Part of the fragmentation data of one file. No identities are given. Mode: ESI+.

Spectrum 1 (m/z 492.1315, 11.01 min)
330.086:100 462.141:100 245.049:49 273.052:49 462.066:49 74.082:43 207.100:43 301.105:43 378.084:43 428.143:43

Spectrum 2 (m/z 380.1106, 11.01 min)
305.086:100 380.108:31 218.059:21 335.087:21 59.059:10 362.145:10 363.133:10 124.083:9 137.090:9 170.037:9 210.955:9 239.059:9 291.079:9

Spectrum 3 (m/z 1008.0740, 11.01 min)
1005.091:100 943.982:49 961.038:49 130.063:43 978.546:43

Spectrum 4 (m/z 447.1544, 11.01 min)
343.020:100 429.146:100 226.057:49 226.074:49 341.030:49 429.070:49 135.983:43

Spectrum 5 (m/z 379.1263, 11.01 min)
245.066:100 258.166:100 185.055:40 200.051:20 250.085:20 304.096:20 117.979:17 180.051:17 220.037:17 287.260:17 361.045:17

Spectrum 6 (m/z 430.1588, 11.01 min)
430.162:100 136.062:11 293.117:11 239.100:5 268.098:5 341.078:5 132.046:5 213.008:5 289.898:5 395.153:5 413.229:5

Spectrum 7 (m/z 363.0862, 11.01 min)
363.082:100 126.023:72 128.957:29 168.030:29 204.033:29 252.054:29 59.060:14 108.013:14 192.030:14 234.038:14 261.034:14 81.073:12 116.024:12 160.089:12 180.034:12 198.070:12 224.122:12

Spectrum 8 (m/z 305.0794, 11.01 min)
126.020:100 168.032:29 252.059:19 138.021:17 97.026:12 85.026:12 204.035:7 270.068:6 108.010:5 127.035:5

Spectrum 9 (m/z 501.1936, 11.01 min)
501.188:100 233.978:18 483.146:9 200.059:8 286.975:8 315.969:8 354.031:8 388.249:8

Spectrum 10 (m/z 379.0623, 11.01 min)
258.162:100 129.067:56 245.062:56 250.004:18 362.073:18 127.024:16 241.135:16 292.059:16

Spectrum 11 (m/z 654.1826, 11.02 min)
654.180:100 467.889:29 128.950:10 467.855:10 495.098:10 571.873:10 592.057:10 115.039:8 456.169:8 486.986:8 498.870:8 534.029:8 557.832:8 641.828:8

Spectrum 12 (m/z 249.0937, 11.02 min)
121.074:100 137.053:100 160.121:100 203.019:100 74.003:88 98.067:88 170.123:88 231.083:88

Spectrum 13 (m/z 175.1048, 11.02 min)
70.064:100 71.068:13 84.082:13 86.059:10 115.060:10 41.042:5 43.028:5 58.064:5 97.045:5 102.020:5 112.073:5 114.055:5

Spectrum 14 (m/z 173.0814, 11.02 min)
70.068:100 68.050:57 55.054:23 71.057:23 86.059:23 103.032:23 43.016:11 60.057:11 69.032:11 76.018:11 79.051:11 96.045:11 100.113:11 127.057:11 145.056:11 158.060:11 114.050:10 138.049:10

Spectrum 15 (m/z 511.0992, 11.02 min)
511.100:100 332.044:19 494.112:19 146.091:9 453.321:9 493.103:9 312.098:8 365.092:8 401.983:8 429.101:8

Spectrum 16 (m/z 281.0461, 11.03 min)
57.072:100 149.021:100 150.019:67 151.027:67 265.019:67 123.077:33 202.049:33 248.990:33 263.127:33 42.045:29 67.052:29 95.040:29 140.035:29 193.011:29 221.189:29

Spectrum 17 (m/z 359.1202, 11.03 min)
359.121:100 128.955:54 342.074:40 222.075:27 234.917:13 341.078:13 125.022:12 196.058:12 211.096:12 229.097:12

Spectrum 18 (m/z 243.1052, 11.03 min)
110.071:100 85.075:40 81.035:20 98.092:20 122.068:20 226.132:20 73.057:17 88.039:17 104.056:17 213.073:17

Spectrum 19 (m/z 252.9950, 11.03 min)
110.075:100 85.071:49 98.979:49 105.108:49 119.076:49 123.041:49 165.979:49 65.938:43 159.112:43 207.020:43

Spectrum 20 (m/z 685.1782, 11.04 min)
685.176:100 430.092:6 341.013:5 342.024:5 355.081:4 429.072:4 430.080:4 221.085:2 295.103:2 640.193:2 355.047:1 490.070:1 147.064:1 557.817:1

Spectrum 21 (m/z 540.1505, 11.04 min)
495.132:100

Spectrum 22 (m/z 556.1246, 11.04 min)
511.103:100 556.126:5

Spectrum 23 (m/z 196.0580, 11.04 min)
122.060:100 150.051:36 94.064:29 95.063:22 46.062:15 80.048:15 73.039:7 94.052:7 137.075:7 56.964:6 114.093:6 145.008:6

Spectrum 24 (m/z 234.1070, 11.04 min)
111.044:100 155.068:93 83.048:67 173.079:50 45.032:37 55.053:30 101.057:22 59.050:7 89.060:7 123.053:7 127.072:7 69.070:5 84.041:5 89.020:5 113.060:5 217.104:5

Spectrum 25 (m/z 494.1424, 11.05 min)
494.150:100 347.086:6 332.082:5 347.013:1 83.012:1 257.106:1 312.917:1 404.084:1

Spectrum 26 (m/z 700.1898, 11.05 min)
700.190:100 655.161:47 481.134:3 610.714:3 682.187:3

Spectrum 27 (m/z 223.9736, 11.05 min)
45.033:100 57.067:100 89.057:100 95.057:100 208.024:100 77.037:49 89.042:49 93.068:49 121.078:49 147.045:49 167.981:49 106.064:43 119.036:43 189.074:43

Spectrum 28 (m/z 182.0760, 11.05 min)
97.051:100 83.001:36 45.031:24 59.048:24 68.025:24 82.069:24 112.062:24 137.056:24 57.079:12 94.040:12 111.089:12 136.020:12 47.036:10 78.962:10 140.094:10

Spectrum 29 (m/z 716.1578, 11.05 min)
671.144:100 653.932:33 669.001:33 456.086:29 506.033:29 618.062:29 710.672:29

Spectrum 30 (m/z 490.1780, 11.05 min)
85.026:100 145.052:100 149.040:100 103.044:67 163.060:67 275.077:67 408.121:67 91.031:33 127.027:33 163.057:33 73.028:29 207.102:29 229.059:29 272.061:29 400.099:29

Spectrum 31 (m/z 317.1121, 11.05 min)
141.120:100 191.046:100 206.077:100 299.064:100

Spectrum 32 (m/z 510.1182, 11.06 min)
510.120:100 492.159:21 493.130:21 462.099:10 492.072:10 305.098:9 433.120:9

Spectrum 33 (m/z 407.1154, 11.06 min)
128.950:100 282.044:100 163.037:43 228.104:43 321.968:43 375.951:43

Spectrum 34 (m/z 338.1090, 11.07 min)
59.061:100 183.091:67 57.034:33 59.059:33 70.027:33 84.042:33 113.019:33 163.051:33 176.087:33 321.179:33 81.031:29 98.101:29 121.033:29 154.086:29 173.125:29 256.050:29 302.177:29

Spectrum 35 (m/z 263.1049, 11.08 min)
70.062:100 154.077:100 204.087:100 79.984:88

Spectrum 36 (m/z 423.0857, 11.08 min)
175.113:100 164.930:87 279.140:87 377.275:87

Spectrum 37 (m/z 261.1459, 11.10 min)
86.098:100 70.063:20 59.060:10 153.095:10 60.057:9 136.062:9 144.083:9 149.992:9 182.126:9

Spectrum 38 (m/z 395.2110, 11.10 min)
395.214:100 59.059:13 267.160:13 59.056:6 117.066:6 142.117:6 222.096:6 236.144:6 320.081:6

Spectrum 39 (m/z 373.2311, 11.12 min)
210.145:100 128.069:40 182.156:40 228.166:40 355.134:40 84.042:20 98.982:20 98.984:20 111.042:20 128.065:20 144.925:20 337.180:20 134.018:17 179.098:17

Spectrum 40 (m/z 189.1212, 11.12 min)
86.059:100 98.059:100 70.064:50 101.081:50 43.018:24 71.046:24 83.062:21 115.084:21

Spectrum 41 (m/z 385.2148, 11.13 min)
90.055:100 46.065:80 158.092:60 72.044:40 175.120:40 183.113:40 70.064:20 128.950:20 175.115:20 183.073:20 368.165:20 112.077:17 141.098:17 282.181:17 343.203:17

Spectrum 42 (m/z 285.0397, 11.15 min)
59.059:100 70.066:67 59.057:33 122.057:33 136.036:33 285.039:33 84.080:29 115.082:29 153.060:29

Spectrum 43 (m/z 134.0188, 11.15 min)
64.921:100 91.049:100

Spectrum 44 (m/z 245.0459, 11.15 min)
70.066:100 134.018:95 87.046:32 113.107:32 184.085:32 58.063:16 84.958:16 112.952:16 125.013:16 56.049:14 216.083:14

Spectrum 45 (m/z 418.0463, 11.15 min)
90.054:100 72.042:7

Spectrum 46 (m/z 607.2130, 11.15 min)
90.054:100 320.096:20 338.098:20 525.132:15 88.039:10 158.048:10 327.073:10 147.003:5 163.067:5 525.120:5 181.117:4 217.010:4 289.089:4 316.393:4 454.897:4

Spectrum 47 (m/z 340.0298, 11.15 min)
90.055:100 72.045:41 44.049:5 209.073:5

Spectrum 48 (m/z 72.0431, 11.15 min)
42.033:100

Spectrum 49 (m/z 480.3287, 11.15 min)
90.055:100 141.112:43 149.028:43 223.059:25 72.046:17 167.037:8 267.004:8 420.072:8 58.997:7 139.075:7 210.900:7 410.149:7 445.169:7

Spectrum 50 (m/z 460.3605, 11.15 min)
90.054:100 72.044:11

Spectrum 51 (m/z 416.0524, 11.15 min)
90.055:100 72.044:8

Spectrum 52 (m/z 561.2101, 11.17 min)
148.062:100 90.058:64 85.028:34 59.065:14 103.044:14 88.035:6 205.006:6 288.143:6

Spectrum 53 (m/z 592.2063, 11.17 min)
90.054:100

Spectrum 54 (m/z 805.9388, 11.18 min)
204.082:100 186.076:23 518.501:23 530.170:23 536.493:23 208.205:11 530.141:11 651.210:11 692.202:11 159.113:10 273.056:10 375.102:10 505.453:10 642.818:10 668.519:10 685.953:10 721.242:10 756.231:10

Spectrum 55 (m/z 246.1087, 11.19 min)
70.065:100

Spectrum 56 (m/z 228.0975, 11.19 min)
101.116:100 86.059:67 70.064:33 100.108:33 110.062:33 210.094:33 43.054:29 81.049:29 166.040:29 196.130:29

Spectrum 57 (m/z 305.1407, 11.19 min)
200.091:100 305.140:20 70.063:13 85.030:13 112.121:13 130.090:13 246.092:13 128.063:7 158.080:7 218.107:7 245.063:7 245.069:7 55.056:6 106.025:6 172.057:6 193.020:6 227.165:6 274.806:6

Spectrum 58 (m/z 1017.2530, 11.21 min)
424.216:100 785.383:100 847.439:100 854.932:100 876.738:100 897.111:100 918.483:100 930.040:100 948.517:100 976.323:100 1003.224:100 1011.371:100 1014.023:100 365.172:87 477.167:87 522.035:87 782.406:87 816.004:87

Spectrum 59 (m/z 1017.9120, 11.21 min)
1017.914:100 1015.088:12 918.502:8 995.085:8 1005.053:8 481.235:4 778.082:4 830.899:4 849.439:4 864.493:4 930.286:4 987.498:4 994.400:4 996.236:4 1007.736:4 271.173:4 408.101:4 468.274:4

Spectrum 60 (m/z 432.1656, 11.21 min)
90.055:100 72.045:6

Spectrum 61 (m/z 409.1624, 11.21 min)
279.105:100 191.033:29 208.060:29 149.021:14 190.051:14 261.089:14 357.111:14 72.079:12 91.063:12 166.796:12 200.013:12 215.105:12 250.074:12 273.054:12 296.075:12 333.143:12

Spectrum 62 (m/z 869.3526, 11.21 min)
72.081:100 159.095:67 397.033:67 424.247:67 718.231:67 744.438:67 748.409:67 86.093:33 241.177:33 395.249:33 454.243:33 468.272:33 497.302:33 511.256:33 567.348:33 688.417:33 714.874:33 734.099:33

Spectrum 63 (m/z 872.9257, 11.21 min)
424.238:100 72.082:50 84.063:50 159.084:50 213.135:50 495.256:50 673.444:50 709.377:50 735.588:50 744.230:50 749.021:50 810.981:50 848.455:50 864.435:50 59.058:42 130.059:42 367.222:42 482.241:42

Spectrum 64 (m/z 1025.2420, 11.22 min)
1025.253:100 1011.912:7 1022.183:7 511.093:6 999.723:6 1010.088:6 1016.334:6 1020.569:6

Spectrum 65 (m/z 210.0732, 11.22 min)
138.055:100 73.028:54 210.075:24 110.059:16 59.048:4

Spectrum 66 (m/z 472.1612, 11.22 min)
85.028:100 148.057:34 85.024:17 383.166:17 455.331:17 97.023:14 134.022:14 250.115:14 347.949:14

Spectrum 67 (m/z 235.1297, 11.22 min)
156.069:100 111.043:75 112.049:75 174.081:75 55.053:50 84.050:50 101.063:50 218.111:50 73.026:24 91.046:24 102.064:24 123.051:24 128.060:24 178.158:24 57.068:21 107.088:21 148.071:21 162.091:21

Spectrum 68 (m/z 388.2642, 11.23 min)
129.053:100 111.045:33 101.059:11 46.064:9 71.083:9 46.062:5 90.053:5 253.162:5

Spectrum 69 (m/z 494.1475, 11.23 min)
494.143:100 347.088:7 332.089:7 170.045:2 220.235:1 223.956:1 434.119:1 492.569:1 170.034:1 346.010:1 432.761:1 475.865:1

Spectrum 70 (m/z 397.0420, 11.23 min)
210.013:100 146.019:46 131.085:6 208.011:6 362.227:6

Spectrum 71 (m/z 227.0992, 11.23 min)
100.108:100 55.054:18 83.083:7 69.071:4 71.047:4 82.062:4 97.043:4

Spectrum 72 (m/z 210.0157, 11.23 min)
118.996:100 138.059:80 146.019:80 74.025:60 59.047:40 73.025:40 110.056:40 43.015:20 87.043:20 117.988:20 136.082:20 92.049:17 97.055:17 154.044:17 193.177:17

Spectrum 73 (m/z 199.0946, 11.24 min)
98.975:100 43.055:65 68.050:65 72.045:65 98.959:65 55.060:32 83.088:32 96.047:32 113.072:32 121.076:32 129.073:32 93.067:27 111.042:27 155.136:27

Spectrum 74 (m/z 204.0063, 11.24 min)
55.054:100 85.025:49 95.083:49 59.050:43
